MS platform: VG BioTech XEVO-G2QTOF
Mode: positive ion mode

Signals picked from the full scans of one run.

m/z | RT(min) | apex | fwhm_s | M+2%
97.968 | 0.15 | 2.8e1 | 4 | -
97.966 | 0.59 | 5.4e1 | 5 | -
122.924 | 0.83 | 1.5e3 | 3 | -
206.886 | 0.83 | 7.4e2 | 3 | -
208.884 | 0.83 | 2.0e2 | 2 | -
124.921 | 0.83 | 1.3e2 | 3 | -
381.079 | 0.95 | 1.5e3 | 4 | -
384.088 | 0.98 | 8.8e1 | 2 | -
162.020 | 1.07 | 7.8e1 | 6 | -
179.045 | 1.10 | 1.4e2 | 2 | -
308.086 | 1.16 | 5.6e1 | 4 | -
179.045 | 1.31 | 1.1e2 | 4 | -
162.025 | 1.32 | 7.3e1 | 4 | -
76.022 | 1.37 | 1.2e2 | 2 | -
116.015 | 1.38 | 1.4e2 | 2 | -
308.085 | 1.39 | 2.7e2 | 2 | -
179.047 | 1.39 | 4.0e2 | 3 | -
84.044 | 1.39 | 8.8e1 | 3 | -
308.093 | 1.39 | 4.0e2 | 2 | -
233.062 | 1.40 | 1.3e2 | 2 | -
162.022 | 1.40 | 3.0e2 | 3 | -
116.018 | 1.40 | 9.8e1 | 2 | -
144.011 | 1.42 | 9.8e1 | 2 | -
179.041 | 1.42 | 9.2e1 | 2 | -
308.091 | 1.42 | 3.6e2 | 1 | -
179.050 | 1.42 | 2.8e2 | 1 | -
84.047 | 1.43 | 3.9e1 | 2 | -
76.020 | 1.44 | 1.0e2 | 4 | -
162.023 | 1.47 | 8.6e1 | 1 | -
142.121 | 1.72 | 2.2e2 | 3 | -
111.080 | 1.75 | 5.5e1 | 2 | -
136.062 | 1.86 | 7.9e2 | 2 | -
117.034 | 1.99 | 7.0e1 | 1 | -
163.036 | 2.01 | 1.6e2 | 3 | -
145.030 | 2.03 | 8.6e1 | 3 | -
163.042 | 2.03 | 1.2e2 | 2 | -
167.085 | 2.26 | 9.5e1 | 1 | -
103.056 | 2.27 | 1.4e2 | 4 | -
166.086 | 2.27 | 6.0e2 | 3 | -
103.052 | 2.28 | 2.9e2 | 2 | -
93.069 | 2.28 | 5.4e1 | 2 | -
120.080 | 2.29 | 2.6e3 | 4 | -
163.034 | 2.43 | 1.3e2 | 2 | -
163.038 | 2.50 | 7.5e1 | 4 | -
118.036 | 2.66 | 5.5e1 | 2 | -
117.033 | 2.68 | 1.2e3 | 4 | -
118.032 | 2.68 | 6.0e1 | 4 | -
63.021 | 2.68 | 3.8e1 | 3 | -
163.039 | 2.69 | 4.7e3 | 5 | 1
145.028 | 2.69 | 2.1e3 | 4 | -
135.044 | 2.69 | 1.6e3 | 4 | -
79.051 | 2.69 | 4.3e1 | 3 | -
77.042 | 2.70 | 3.3e1 | 4 | -
89.038 | 2.71 | 8.7e2 | 4 | -
107.048 | 2.71 | 1.8e2 | 5 | -
79.055 | 2.71 | 1.2e2 | 4 | -
136.048 | 2.72 | 1.9e2 | 4 | -
77.034 | 2.73 | 6.0e1 | 2 | -
164.040 | 2.75 | 1.2e2 | 2 | -
118.064 | 2.81 | 1.5e2 | 1 | -
303.049 | 2.93 | 8.7e2 | 2 | -
627.164 | 2.93 | 1.4e2 | 2 | -
465.103 | 2.93 | 5.5e2 | 1 | -
773.212 | 2.93 | 4.3e2 | 5 | -
466.113 | 2.93 | 1.0e2 | 2 | -
773.223 | 2.94 | 2.3e2 | 3 | -
304.064 | 2.95 | 8.5e1 | 1 | -
775.228 | 2.96 | 3.4e1 | 1 | -
163.039 | 3.01 | 7.3e1 | 1 | -
611.151 | 3.03 | 1.6e2 | 1 | -
287.055 | 3.04 | 1.7e3 | 3 | -
449.108 | 3.04 | 1.5e3 | 3 | -
757.213 | 3.04 | 1.0e3 | 3 | -
450.122 | 3.04 | 2.2e2 | 2 | -
450.103 | 3.07 | 1.0e2 | 4 | -
287.055 | 3.14 | 1.4e3 | 3 | -
449.111 | 3.14 | 1.2e3 | 2 | -
757.231 | 3.14 | 5.5e2 | 2 | -
289.060 | 3.14 | 7.5e1 | 2 | -
85.030 | 3.15 | 6.9e1 | 2 | -
757.215 | 3.16 | 6.9e2 | 2 | -
611.156 | 3.16 | 2.4e2 | 3 | -
288.050 | 3.16 | 1.5e2 | 2 | -
612.145 | 3.16 | 7.1e1 | 2 | -
612.167 | 3.16 | 1.4e2 | 2 | -
449.103 | 3.17 | 7.5e2 | 1 | -
595.174 | 3.17 | 8.9e1 | 1 | -
596.182 | 3.17 | 5.9e1 | 1 | -
145.028 | 3.21 | 6.4e2 | 2 | -
89.039 | 3.21 | 2.2e2 | 1 | -
177.054 | 3.22 | 4.4e2 | 3 | -
117.033 | 3.23 | 2.3e2 | 3 | -
117.029 | 3.23 | 1.0e2 | 2 | -
89.035 | 3.25 | 7.2e1 | 2 | -
95.085 | 3.46 | 4.8e1 | 2 | -
235.181 | 3.54 | 1.4e3 | 3 | -
86.096 | 3.54 | 1.3e3 | 3 | -
87.098 | 3.55 | 9.2e1 | 1 | -
236.193 | 3.56 | 2.0e1 | 1 | -
86.098 | 3.61 | 9.4e1 | 2 | -
224.163 | 3.78 | 3.8e2 | 4 | -
224.166 | 3.79 | 3.6e2 | 3 | -
124.112 | 3.81 | 1.4e2 | 2 | -
465.096 | 3.90 | 4.1e2 | 1 | -
612.165 | 3.91 | 2.1e2 | 2 | -
303.050 | 3.91 | 4.1e3 | 3 | 6
612.183 | 3.91 | 1.4e2 | 2 | -
611.161 | 3.92 | 6.6e2 | 3 | -
465.104 | 3.92 | 6.3e2 | 2 | -
612.143 | 3.93 | 8.6e1 | 4 | -
449.111 | 3.93 | 5.9e1 | 3 | -
147.063 | 3.93 | 4.1e1 | 2 | -
85.028 | 3.94 | 9.9e1 | 4 | -
287.054 | 4.09 | 7.6e2 | 4 | -
449.106 | 4.09 | 1.7e2 | 1 | -
595.183 | 4.11 | 6.3e1 | 4 | -
288.052 | 4.11 | 1.2e2 | 2 | -
595.165 | 4.12 | 9.0e1 | 2 | -
289.062 | 4.20 | 5.6e1 | 4 | -
287.055 | 4.20 | 2.1e3 | 4 | -
449.092 | 4.20 | 8.5e1 | 4 | -
595.172 | 4.21 | 2.8e2 | 2 | -
596.166 | 4.21 | 7.1e1 | 2 | -
85.026 | 4.21 | 2.6e1 | 4 | -
595.160 | 4.22 | 1.9e2 | 4 | -
449.115 | 4.22 | 1.2e2 | 1 | -
590.282 | 4.60 | 2.8e2 | 2 | -
422.194 | 4.61 | 4.2e1 | 2 | -
404.194 | 4.61 | 6.5e1 | 1 | -
283.173 | 4.61 | 4.7e1 | 2 | -
590.276 | 4.62 | 2.1e2 | 2 | -
591.286 | 4.62 | 9.4e1 | 1 | -
591.270 | 4.62 | 8.0e1 | 2 | -
609.311 | 4.62 | 4.4e1 | 2 | -
608.292 | 4.64 | 9.4e1 | 2 | -
109.101 | 4.86 | 3.5e1 | 2 | -
813.355 | 4.96 | 5.5e1 | 2 | -
145.064 | 4.96 | 1.1e2 | 3 | -
477.203 | 4.97 | 1.2e2 | 2 | -
792.333 | 4.97 | 4.2e2 | 3 | -
793.356 | 4.97 | 1.0e2 | 4 | -
794.318 | 4.98 | 6.6e1 | 3 | -
810.346 | 4.98 | 2.4e3 | 4 | 13
145.058 | 4.98 | 1.7e2 | 2 | -
169.085 | 4.99 | 1.1e2 | 3 | -
753.340 | 5.04 | 5.2e2 | 3 | -
591.281 | 5.23 | 8.5e1 | 1 | -
608.291 | 5.24 | 2.5e2 | 2 | -
122.027 | 5.24 | 1.5e2 | 2 | -
608.264 | 5.29 | 5.8e1 | 2 | -
794.354 | 5.29 | 4.3e3 | 2 | 14
776.345 | 5.29 | 1.0e3 | 3 | -
145.060 | 5.29 | 3.9e2 | 3 | -
169.083 | 5.29 | 2.2e2 | 5 | -
162.021 | 5.29 | 9.4e1 | 3 | -
461.207 | 5.30 | 1.6e2 | 3 | -
308.088 | 5.30 | 1.1e2 | 3 | -
462.218 | 5.30 | 1.0e2 | 2 | -
251.069 | 5.36 | 1.3e2 | 3 | -
719.324 | 5.36 | 7.6e2 | 4 | -
737.334 | 5.37 | 3.5e3 | 4 | 19
173.095 | 5.37 | 4.2e1 | 4 | -
122.028 | 5.38 | 1.8e2 | 3 | -
283.173 | 5.38 | 1.1e2 | 4 | -
173.100 | 5.38 | 9.2e1 | 3 | -
738.352 | 5.41 | 3.4e2 | 5 | -
590.268 | 5.41 | 4.2e1 | 4 | -
123.080 | 5.56 | 2.2e2 | 6 | -
169.085 | 5.59 | 3.1e2 | 4 | -
107.087 | 5.60 | 5.3e1 | 5 | -
125.095 | 5.62 | 1.4e2 | 7 | -
169.084 | 5.73 | 1.1e2 | 3 | -
123.078 | 5.76 | 6.8e1 | 3 | -
151.075 | 5.83 | 4.3e1 | 9 | -
569.218 | 5.84 | 1.4e2 | 6 | -
531.195 | 5.84 | 1.2e2 | 4 | -
153.091 | 5.84 | 8.6e1 | 5 | -
381.139 | 5.86 | 1.5e2 | 5 | -
469.265 | 5.86 | 3.4e1 | 4 | -
169.085 | 5.87 | 1.9e3 | 8 | 2
567.228 | 5.87 | 1.8e3 | 8 | -
451.243 | 5.87 | 7.8e1 | 5 | -
532.216 | 5.87 | 6.3e1 | 5 | -
125.094 | 5.88 | 2.7e2 | 5 | -
123.080 | 5.88 | 2.0e2 | 10 | -
107.085 | 5.88 | 1.1e2 | 4 | -
283.171 | 5.88 | 8.7e1 | 5 | -
219.122 | 5.88 | 2.8e1 | 4 | -
125.096 | 5.89 | 2.8e2 | 5 | -
125.060 | 5.89 | 7.5e1 | 8 | -
199.111 | 5.90 | 3.6e1 | 5 | -
405.235 | 5.91 | 3.9e1 | 4 | -
937.525 | 6.89 | 6.2e1 | 2 | -
123.081 | 6.89 | 4.6e1 | 4 | -
284.160 | 6.89 | 4.5e1 | 3 | -
973.532 | 6.90 | 2.0e3 | 3 | -
469.259 | 6.90 | 1.4e3 | 6 | -
169.085 | 6.90 | 7.5e2 | 3 | -
263.145 | 6.90 | 5.1e1 | 5 | -
283.168 | 6.91 | 1.0e3 | 3 | -
